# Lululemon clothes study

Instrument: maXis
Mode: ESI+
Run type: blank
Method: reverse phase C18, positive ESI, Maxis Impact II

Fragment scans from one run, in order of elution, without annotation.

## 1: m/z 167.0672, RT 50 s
167.068 : 1.000
105.046 : 0.203
158.046 : 0.167
151.116 : 0.162
84.953 : 0.107
88.953 : 0.076
118.043 : 0.030

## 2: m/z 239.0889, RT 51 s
180.062 : 1.000
117.073 : 0.838
221.905 : 0.811
161.065 : 0.757
97.099 : 0.703
139.074 : 0.703
192.050 : 0.649
181.049 : 0.568
181.084 : 0.568
195.143 : 0.486

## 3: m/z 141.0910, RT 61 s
97.065 : 1.000
83.050 : 0.529
123.122 : 0.486
97.103 : 0.457
81.074 : 0.443
112.083 : 0.443
104.966 : 0.371

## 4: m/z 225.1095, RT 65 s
225.111 : 1.000
206.083 : 0.233
167.066 : 0.227
209.078 : 0.193
166.943 : 0.180
144.974 : 0.173
163.075 : 0.120
207.076 : 0.120
209.121 : 0.060

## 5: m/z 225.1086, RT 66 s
225.109 : 1.000
167.040 : 0.250
171.896 : 0.171
87.046 : 0.144
123.961 : 0.139
114.962 : 0.116
209.076 : 0.111
160.976 : 0.107
207.082 : 0.102
131.003 : 0.093

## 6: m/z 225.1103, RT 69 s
225.110 : 1.000
223.191 : 0.352
179.073 : 0.227
167.071 : 0.195
184.952 : 0.172
209.150 : 0.172
179.026 : 0.164
184.985 : 0.164
203.001 : 0.133
154.835 : 0.047

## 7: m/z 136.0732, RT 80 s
136.072 : 1.000
109.070 : 0.322
119.107 : 0.322
116.970 : 0.188
82.107 : 0.054

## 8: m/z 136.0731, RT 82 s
136.073 : 1.000
93.062 : 0.157

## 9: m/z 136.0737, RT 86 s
136.074 : 1.000
81.266 : 0.168

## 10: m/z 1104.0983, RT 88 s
183.100 : 1.000
183.124 : 0.278
943.976 : 0.186
752.256 : 0.124
184.107 : 0.108
333.161 : 0.108
944.042 : 0.108
449.021 : 0.093
606.856 : 0.093
165.088 : 0.082

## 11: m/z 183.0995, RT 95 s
183.099 : 1.000
141.952 : 0.175
84.963 : 0.158
123.080 : 0.153
142.993 : 0.153
165.089 : 0.147
167.076 : 0.141
159.971 : 0.130
113.965 : 0.124
134.946 : 0.124

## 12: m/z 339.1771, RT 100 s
181.085 : 1.000
137.061 : 0.374
337.103 : 0.374
183.102 : 0.270
185.025 : 0.244
337.130 : 0.217
181.113 : 0.209
127.073 : 0.200
252.910 : 0.191
263.068 : 0.165

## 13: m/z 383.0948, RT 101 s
383.099 : 1.000
181.108 : 0.286
326.164 : 0.286
225.097 : 0.277
183.104 : 0.259
314.220 : 0.259
367.121 : 0.232
225.069 : 0.214
185.040 : 0.205
227.117 : 0.205

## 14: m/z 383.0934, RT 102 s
383.097 : 1.000
223.095 : 0.149
225.093 : 0.131
275.063 : 0.125
381.293 : 0.125
156.072 : 0.083
176.044 : 0.083

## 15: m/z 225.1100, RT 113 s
225.109 : 1.000
181.049 : 0.151
207.096 : 0.151
167.030 : 0.140
209.158 : 0.123
203.939 : 0.095
167.077 : 0.089

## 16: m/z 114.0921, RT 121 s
114.092 : 1.000
97.066 : 0.322

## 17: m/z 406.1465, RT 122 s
303.089 : 1.000
304.089 : 0.541
104.069 : 0.508
151.041 : 0.328
377.120 : 0.312
207.073 : 0.279
217.078 : 0.254
392.914 : 0.246
304.142 : 0.221
141.144 : 0.213

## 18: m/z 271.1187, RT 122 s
271.119 : 1.000
169.067 : 0.202
255.262 : 0.181
125.092 : 0.170
186.100 : 0.170
226.095 : 0.165
179.031 : 0.160
184.076 : 0.149
237.065 : 0.149
252.998 : 0.133

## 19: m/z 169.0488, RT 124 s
169.053 : 1.000
141.054 : 0.390
151.116 : 0.302
86.955 : 0.228
109.030 : 0.198
161.100 : 0.191
149.045 : 0.169

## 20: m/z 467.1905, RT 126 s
467.191 : 1.000
267.117 : 0.333
192.072 : 0.324
227.132 : 0.306
223.093 : 0.278
269.134 : 0.250
375.038 : 0.250
434.272 : 0.241
237.068 : 0.231
265.101 : 0.231

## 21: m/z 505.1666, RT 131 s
505.169 : 1.000
203.048 : 0.420
183.059 : 0.259
293.017 : 0.187
246.044 : 0.155
319.153 : 0.155
427.114 : 0.155
263.095 : 0.150
137.062 : 0.145
503.283 : 0.145

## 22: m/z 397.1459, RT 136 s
397.146 : 1.000
209.081 : 0.322
253.103 : 0.289
265.056 : 0.269
346.138 : 0.221
197.109 : 0.201
199.093 : 0.201
235.088 : 0.201
310.043 : 0.201
221.090 : 0.195

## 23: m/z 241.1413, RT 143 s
241.138 : 1.000
143.057 : 0.245
195.106 : 0.216
135.115 : 0.186
207.136 : 0.172
213.053 : 0.152
109.103 : 0.142
82.073 : 0.137
153.093 : 0.137
209.093 : 0.132

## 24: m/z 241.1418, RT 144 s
241.140 : 1.000
183.102 : 0.283
165.090 : 0.178
181.062 : 0.172
161.087 : 0.156
125.095 : 0.150
234.125 : 0.150
221.084 : 0.144
139.074 : 0.111
195.098 : 0.111

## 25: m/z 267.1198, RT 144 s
267.122 : 1.000
169.023 : 0.173
164.112 : 0.163
254.093 : 0.163
231.136 : 0.159
179.024 : 0.154
97.101 : 0.149
249.190 : 0.135
99.042 : 0.130
113.131 : 0.130

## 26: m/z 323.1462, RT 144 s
323.146 : 1.000
215.973 : 0.543
307.042 : 0.348
211.073 : 0.337
185.080 : 0.326
305.140 : 0.272
282.047 : 0.261
123.078 : 0.250
226.113 : 0.250
307.150 : 0.250

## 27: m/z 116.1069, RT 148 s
116.107 : 1.000
78.999 : 0.152
88.080 : 0.152

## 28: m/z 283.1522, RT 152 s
283.150 : 1.000
251.082 : 0.321
265.139 : 0.238
247.130 : 0.170
281.147 : 0.166
85.032 : 0.136
260.096 : 0.132
269.075 : 0.125
265.912 : 0.121
236.082 : 0.117

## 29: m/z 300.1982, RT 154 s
300.197 : 1.000
245.119 : 0.630
193.139 : 0.613
202.107 : 0.571
102.090 : 0.538
149.058 : 0.462
85.032 : 0.437
267.127 : 0.319
279.108 : 0.294
127.110 : 0.277

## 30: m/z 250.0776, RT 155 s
193.064 : 1.000
250.077 : 0.979
107.046 : 0.591
194.051 : 0.484
232.088 : 0.430
201.009 : 0.387
243.110 : 0.387
123.081 : 0.376
136.073 : 0.376
228.082 : 0.355
